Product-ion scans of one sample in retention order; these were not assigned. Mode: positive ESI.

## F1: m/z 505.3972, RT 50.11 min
ProductMz	height
497.129	35
488.521	32
487.433	100
477.520	5
470.427	4
469.517	6
461.432	5
459.421	8
447.443	16
445.484	16
431.484	7
429.401	4
428.371	4
423.101	8
421.281	5
417.394	6
343.304	4
293.293	4

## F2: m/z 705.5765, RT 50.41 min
ProductMz	height
186.077	11
185.077	27
184.073	100
125.000	3

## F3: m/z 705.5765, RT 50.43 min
ProductMz	height
687.646	9
686.672	5
186.008	10
184.991	29
184.038	100

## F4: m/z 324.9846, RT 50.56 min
ProductMz	height
316.186	10
307.263	100
306.284	29
289.307	8
283.347	11
279.222	12
267.225	18
265.083	24
264.284	7
261.165	8
253.201	8
233.159	4
195.075	5
175.226	4
168.988	5
151.115	5
141.142	7
113.084	5

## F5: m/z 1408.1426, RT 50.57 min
ProductMz	height
888.661	32
887.704	75
886.730	49
718.610	4
717.658	3
705.580	35
704.610	100
703.617	76
686.698	3
685.662	2

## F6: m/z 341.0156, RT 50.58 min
ProductMz	height
326.977	2
325.885	2
325.017	100
323.370	6
285.318	13
267.284	5
265.289	3
137.000	3
123.052	4
111.068	4
109.037	4
97.035	4
95.086	5
85.062	3
81.058	3

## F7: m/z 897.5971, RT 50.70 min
ProductMz	height
880.041	61
879.145	55
839.687	72
827.192	13
811.452	12
810.674	34
805.136	15
803.196	16
730.463	33
712.738	100
703.770	76
637.811	26
637.208	13
615.680	16
560.749	12
526.448	26
494.563	15
283.010	29

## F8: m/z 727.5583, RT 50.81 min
ProductMz	height
727.561	22
668.488	100
667.484	22
544.496	74
543.493	27
542.489	10
146.982	8

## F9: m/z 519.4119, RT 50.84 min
ProductMz	height
432.960	6
406.749	6
383.165	6
265.271	100
264.268	88
263.220	6
216.809	7
190.022	5
188.243	6
154.106	6
145.157	6
123.116	7
109.101	7

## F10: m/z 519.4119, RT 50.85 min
ProductMz	height
507.816	8
502.512	19
501.434	100
487.494	4
483.924	5
477.501	5
461.380	21
460.673	6
459.452	16
457.531	6
429.387	4
407.478	4
387.203	4
370.895	4
281.216	6
273.188	5
265.219	48
264.234	44

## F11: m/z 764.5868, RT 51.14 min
ProductMz	height
666.459	14
623.500	13
579.524	6
337.273	8
186.077	3
185.077	3
184.073	100

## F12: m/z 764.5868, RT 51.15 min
ProductMz	height
747.667	3
746.748	2
706.618	100
705.692	3
666.578	8
623.563	68
579.588	56
578.586	7
577.633	9
184.044	9

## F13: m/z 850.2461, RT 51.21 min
ProductMz	height
815.135	74
813.956	6
813.264	3
763.633	3
752.746	5
728.631	3
651.606	100
577.043	10
519.157	7
503.103	23
445.152	21
429.108	18
371.106	21
355.074	66
341.067	8
297.036	3
281.009	14
266.980	5

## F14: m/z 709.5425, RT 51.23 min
ProductMz	height
187.081	4
186.077	32
185.077	37
184.073	100
124.999	2

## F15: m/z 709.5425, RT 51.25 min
ProductMz	height
691.429	2
187.061	3
185.985	27
184.970	41
183.998	100

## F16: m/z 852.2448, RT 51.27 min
ProductMz	height
817.097	100
793.626	7
653.690	22
652.644	6
578.536	7
505.204	11
503.147	7
447.185	10
446.211	6
445.180	10
431.191	9
429.124	7
373.175	9
371.200	12
357.063	26
356.081	16
355.071	33
280.992	8

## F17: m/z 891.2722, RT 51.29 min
ProductMz	height
879.538	4
874.756	4
873.759	14
872.840	15
855.776	4
833.698	5
832.776	5
831.785	11
828.564	5
806.664	4
804.548	21
803.649	22
729.553	55
728.547	100
669.551	10
631.566	4
528.433	4
286.991	9

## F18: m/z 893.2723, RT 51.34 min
ProductMz	height
875.839	100
874.993	36
857.754	17
857.013	29
835.881	16
834.566	54
833.619	28
832.826	31
811.681	44
807.530	41
805.652	21
731.671	30
730.612	34
729.730	71
728.703	30
726.648	17
693.668	25
609.369	32

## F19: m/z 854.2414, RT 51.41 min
ProductMz	height
767.455	80
714.909	6
671.505	20
653.486	5
465.233	6
463.223	6
461.212	5
303.767	6
296.918	6
287.146	5
284.315	5
184.073	100
174.046	6
146.982	21

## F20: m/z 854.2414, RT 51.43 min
ProductMz	height
837.638	12
836.603	34
819.032	50
817.513	10
810.805	8
796.666	10
795.601	100
794.604	19
769.679	12
767.482	97
756.610	10
671.596	17
655.649	43
572.335	9
570.216	14
357.084	27
356.172	10
184.032	18

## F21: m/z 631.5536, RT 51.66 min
ProductMz	height
613.566	24
557.641	12
556.599	18
347.303	28
346.294	100
345.278	66
290.215	31
289.219	26
272.211	16
271.272	16
268.291	15
267.213	22
189.101	12
187.057	11
175.110	15
163.043	18
161.107	11
144.968	11

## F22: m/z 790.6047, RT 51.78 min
ProductMz	height
772.648	5
732.580	100
731.600	10
730.562	5
692.549	8
649.570	25
605.587	80
604.603	7
603.585	5
183.980	16

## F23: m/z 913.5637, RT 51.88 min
ProductMz	height
653.538	4
652.534	3
631.555	14
630.552	8
629.549	3
285.023	15
284.022	25
283.018	100
265.008	4
203.052	2

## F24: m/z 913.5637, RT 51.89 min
ProductMz	height
895.649	4
828.623	8
671.643	5
670.619	2
654.300	3
653.544	100
652.578	31
651.641	18
631.597	19
630.603	6
629.554	7
284.942	11
283.943	14
282.944	49

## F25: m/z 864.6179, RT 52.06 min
ProductMz	height
826.235	3
825.010	4
754.079	3
679.600	4
653.547	4
614.182	4
599.504	6
540.532	6
522.523	100
503.201	4
434.699	3
302.305	10
284.295	20
266.284	8
256.263	6
184.073	13
146.982	8

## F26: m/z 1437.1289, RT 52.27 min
ProductMz	height
916.460	3
915.656	100
888.802	3
746.670	9
732.622	100
719.649	4
705.666	66

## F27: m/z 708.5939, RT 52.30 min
ProductMz	height
187.081	3
186.077	22
185.077	35
184.073	100
125.000	5

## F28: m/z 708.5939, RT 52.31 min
ProductMz	height
690.666	6
689.734	2
187.015	3
185.975	25
184.988	38
184.015	100

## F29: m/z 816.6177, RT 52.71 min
ProductMz	height
816.614	11
799.788	15
798.669	11
758.600	18
757.556	21
756.587	9
718.540	19
675.717	3
633.649	4
631.604	100
630.632	19
629.567	15
617.750	2
605.711	4
184.008	25

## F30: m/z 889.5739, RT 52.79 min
ProductMz	height
629.536	3
607.555	23
606.552	9
605.549	4
285.023	18
284.022	28
283.018	100
265.008	3
203.052	2

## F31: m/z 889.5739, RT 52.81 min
ProductMz	height
871.631	5
831.593	2
830.466	2
804.614	9
690.732	4
647.689	8
646.782	2
629.595	72
628.589	11
627.587	9
607.600	36
606.652	11
605.495	9
341.272	2
284.946	24
283.974	30
282.982	100
264.991	3

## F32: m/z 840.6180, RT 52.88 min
ProductMz	height
823.711	3
822.741	6
782.662	47
781.733	4
780.872	3
755.719	2
742.761	3
699.689	4
655.658	100
654.658	14
653.735	7
641.678	2
629.629	5

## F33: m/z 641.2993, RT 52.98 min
ProductMz	height
624.179	100
622.847	4
339.959	33
267.168	75
249.188	5

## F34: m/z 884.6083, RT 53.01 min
ProductMz	height
875.464	13
867.781	20
866.884	51
826.465	15
825.658	20
824.525	100
797.663	13
630.448	14
629.428	16
628.264	29
627.556	15
605.603	21
602.331	11
575.688	15
504.429	16
502.368	45
478.529	9
476.412	9

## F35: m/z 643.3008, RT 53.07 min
ProductMz	height
626.967	3
626.288	100
625.679	29
624.854	13
623.460	3
359.357	3
342.001	23
341.070	9
340.064	7
269.296	26
268.291	18
267.222	56
251.207	2
249.295	7

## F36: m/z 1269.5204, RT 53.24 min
ProductMz	height
1252.767	51
1252.021	53
1251.168	60
1235.950	39
1226.179	30
1206.115	53
1195.282	25
1164.935	26
1105.938	32
1020.770	36
1008.847	26
962.551	100
927.698	32
830.664	40
804.665	49
781.617	36
780.640	62
759.564	48

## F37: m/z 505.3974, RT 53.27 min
ProductMz	height
496.792	23
488.529	34
487.483	100
469.570	6
459.481	12
449.526	4
447.487	18
446.519	5
445.417	8
433.466	3
407.409	3
403.437	3
349.175	7
347.274	3
333.369	3
281.148	3
251.314	3
193.225	3

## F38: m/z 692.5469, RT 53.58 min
ProductMz	height
551.623	2
452.333	3
451.343	4
185.962	11
184.961	27
184.004	100

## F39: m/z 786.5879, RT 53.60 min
ProductMz	height
786.598	5
185.979	6
184.968	21
183.955	100

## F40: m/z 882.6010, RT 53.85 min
ProductMz	height
822.535	12
795.488	100
601.508	7
567.737	6
511.211	12
504.344	22
502.328	48
478.327	15
465.230	9
443.537	6
401.394	6
319.840	6
308.003	17
305.979	7
207.998	6
185.075	7
184.073	91
118.951	7

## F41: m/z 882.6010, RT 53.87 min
ProductMz	height
865.676	7
864.616	18
823.718	28
822.655	70
822.019	8
796.607	19
795.626	100
781.664	13
780.772	7
683.396	8
628.516	5
626.424	26
602.401	11
601.594	7
600.349	18
504.386	25
503.515	5
502.386	21

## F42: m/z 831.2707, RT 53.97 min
ProductMz	height
745.474	7
649.508	8
648.502	13
647.502	2
626.519	2
184.073	100
146.981	12
125.000	3

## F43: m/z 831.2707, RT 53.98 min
ProductMz	height
814.665	3
813.814	4
789.487	2
773.607	54
772.567	100
771.559	12
745.580	17
649.620	8
648.623	16
647.528	3
633.739	3
355.083	3
183.982	26

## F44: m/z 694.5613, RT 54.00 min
ProductMz	height
694.562	5
186.077	11
185.077	28
184.073	100

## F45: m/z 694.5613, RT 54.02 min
ProductMz	height
694.565	3
185.996	10
184.980	29
184.011	100

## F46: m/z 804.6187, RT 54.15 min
ProductMz	height
745.476	11
649.517	25
621.483	72
605.549	36
599.501	11
489.234	3
475.211	5
457.202	14
343.194	7
339.288	3
313.273	7
265.252	5
185.076	4
184.073	100
179.982	3
146.982	27
109.101	3
95.085	4

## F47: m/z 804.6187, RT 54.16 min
ProductMz	height
786.692	2
761.478	14
746.555	30
745.524	54
744.633	3
663.507	2
649.563	45
621.549	8
619.631	4
605.577	100
183.936	4

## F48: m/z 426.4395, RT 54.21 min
ProductMz	height
418.395	5
409.370	54
408.418	100
391.365	6
390.419	15
368.375	8
367.275	11
366.316	15
365.451	6
353.237	8
350.248	7
324.363	5
299.293	5
296.312	23
259.217	5
214.224	5
198.184	6
170.217	9

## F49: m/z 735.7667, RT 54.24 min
ProductMz	height
368.388	37
186.077	6
185.077	19
184.073	100
125.000	3

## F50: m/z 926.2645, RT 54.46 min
ProductMz	height
891.086	100
665.727	7
653.306	6
505.230	6
447.168	9
446.217	6
445.171	9
431.140	41
430.134	31
429.121	37
373.122	8
372.129	6
371.215	13
357.116	17
356.106	17
355.083	26
341.072	8
281.063	7

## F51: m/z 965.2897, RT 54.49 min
ProductMz	height
948.888	35
947.734	100
946.798	70
883.648	33
882.707	23
880.764	36
844.765	27
808.488	35
806.816	26
793.687	23
783.817	27
781.621	48
769.786	22
768.598	48
763.658	22
723.568	28
641.503	22
383.356	23

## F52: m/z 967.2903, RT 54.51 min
ProductMz	height
949.815	100
948.840	67
923.323	16
913.894	24
907.556	31
906.840	28
880.500	41
879.643	17
848.759	22
846.844	19
805.644	35
804.584	36
794.711	35
781.710	18
780.766	26
773.618	83
632.670	25
575.478	23

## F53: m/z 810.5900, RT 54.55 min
ProductMz	height
810.601	11
751.592	9
750.604	7
723.609	2
625.689	3
207.972	3
184.992	11
184.008	100

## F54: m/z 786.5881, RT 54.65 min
ProductMz	height
743.503	9
727.579	3
503.307	2
185.961	6
184.978	18
183.987	100

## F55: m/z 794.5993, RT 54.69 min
ProductMz	height
794.609	15
736.197	3
735.572	100
653.656	5
611.579	18
186.042	4
185.003	14
184.008	69

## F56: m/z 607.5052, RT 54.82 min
ProductMz	height
589.580	18
551.369	12
353.351	9
327.389	3
309.267	6
308.334	3
299.314	8
279.266	100
277.251	4
267.286	6
266.253	6
265.236	10
261.226	5
254.260	3
225.139	3
209.130	3
197.154	3
135.064	3

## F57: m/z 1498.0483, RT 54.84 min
ProductMz	height
1439.083	10
973.067	10
950.703	87
949.687	40
793.639	11
792.657	8
782.733	11
780.702	21
767.647	59
766.631	100
750.611	22
749.606	33
748.605	17
740.784	8
732.677	70
731.667	46
728.688	14
714.683	9

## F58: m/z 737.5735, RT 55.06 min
ProductMz	height
187.081	4
186.077	28
185.076	36
184.073	100
125.000	3

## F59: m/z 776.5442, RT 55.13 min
ProductMz	height
758.626	26
757.594	7
733.592	2
635.639	5
591.617	7
577.623	4
392.319	50
391.339	100
390.365	74
387.349	20
386.337	32
385.343	18
293.334	2
184.013	3

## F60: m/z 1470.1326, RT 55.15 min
ProductMz	height
186.077	4
185.076	14
184.073	100
125.000	11
98.984	4

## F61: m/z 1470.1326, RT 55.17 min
ProductMz	height
1411.146	6
919.760	4
918.729	6
917.756	3
750.647	9
749.641	14
748.650	8
736.615	55
735.646	100
734.656	57

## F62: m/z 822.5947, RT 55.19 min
ProductMz	height
804.722	4
763.572	22
762.510	2
756.767	2
740.654	31
724.748	3
639.593	14
637.612	9
518.467	5
184.020	100

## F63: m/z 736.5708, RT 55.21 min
ProductMz	height
186.077	10
185.077	26
184.073	100
125.000	3

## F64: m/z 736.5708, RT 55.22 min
ProductMz	height
185.990	11
184.977	28
184.002	100

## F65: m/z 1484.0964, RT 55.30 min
ProductMz	height
1425.116	23
1343.141	23
899.868	22
871.929	14
794.562	60
782.316	16
774.770	15
768.714	100
766.654	29
760.790	13
756.677	32
742.740	74
740.819	17
735.780	36
734.906	21
718.550	26
716.496	92
692.867	16

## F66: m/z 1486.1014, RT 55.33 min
ProductMz	height
1465.121	5
1427.293	14
1425.064	7
901.845	15
783.499	4
782.721	64
781.891	4
775.000	4
768.648	100
756.787	4
744.748	54
742.728	22
732.665	10
726.680	35
723.593	8
718.602	78
692.562	4
667.642	6

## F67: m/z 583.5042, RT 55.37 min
ProductMz	height
565.601	34
547.666	5
509.547	9
491.518	18
425.510	7
287.320	7
285.228	15
279.271	100
277.243	6
271.219	6
269.224	17
267.202	6
261.223	6
203.119	11
201.133	5
189.126	5
135.021	4
130.975	4

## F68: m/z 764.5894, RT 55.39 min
ProductMz	height
187.081	10
186.077	45
185.077	42
184.073	100
127.004	3
125.000	9

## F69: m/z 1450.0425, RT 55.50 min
ProductMz	height
948.797	18
947.796	19
946.836	6
760.681	2
726.573	55
725.581	100
724.575	66
707.649	5
706.615	3
690.553	2
585.554	6
584.540	9
583.512	6
366.289	4
365.228	16
364.232	32
362.267	7
361.248	11

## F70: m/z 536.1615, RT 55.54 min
ProductMz	height
503.106	3
415.036	47
359.028	8
355.069	3
344.976	12
341.017	17
326.965	14
299.061	52
281.051	100
239.095	3
225.043	3
223.064	9
221.084	13
167.055	3
149.045	39
147.066	19

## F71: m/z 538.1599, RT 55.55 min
ProductMz	height
417.034	85
416.036	15
415.034	11
361.025	11
346.973	18
343.015	26
328.963	20
301.059	54
300.062	21
299.061	47
283.048	100
282.051	43
281.051	95
223.066	13
221.084	18
151.041	19
149.045	65
147.065	29

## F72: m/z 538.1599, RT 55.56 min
ProductMz	height
521.209	100
520.303	10
505.187	46
504.267	4
298.966	2
283.081	15
282.093	6
281.072	12

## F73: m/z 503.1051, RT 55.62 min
ProductMz	height
415.036	50
399.005	2
359.028	14
344.976	32
341.017	26
326.965	33
299.061	53
281.051	100
239.095	6
221.084	28
167.055	7
149.045	83
147.066	41

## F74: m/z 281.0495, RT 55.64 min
ProductMz	height
281.051	100
266.999	2
265.019	21
248.988	1

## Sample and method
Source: Homo sapiens
Acquired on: LTQ Orbitrap Velos
Preparation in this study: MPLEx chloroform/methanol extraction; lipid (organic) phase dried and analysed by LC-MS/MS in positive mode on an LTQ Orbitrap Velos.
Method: lipidomics, positive mode
Material: Calu-3 2B4 cells
Treatment: MERS-CoV expressing RFP infection
Time: 7 hours
Data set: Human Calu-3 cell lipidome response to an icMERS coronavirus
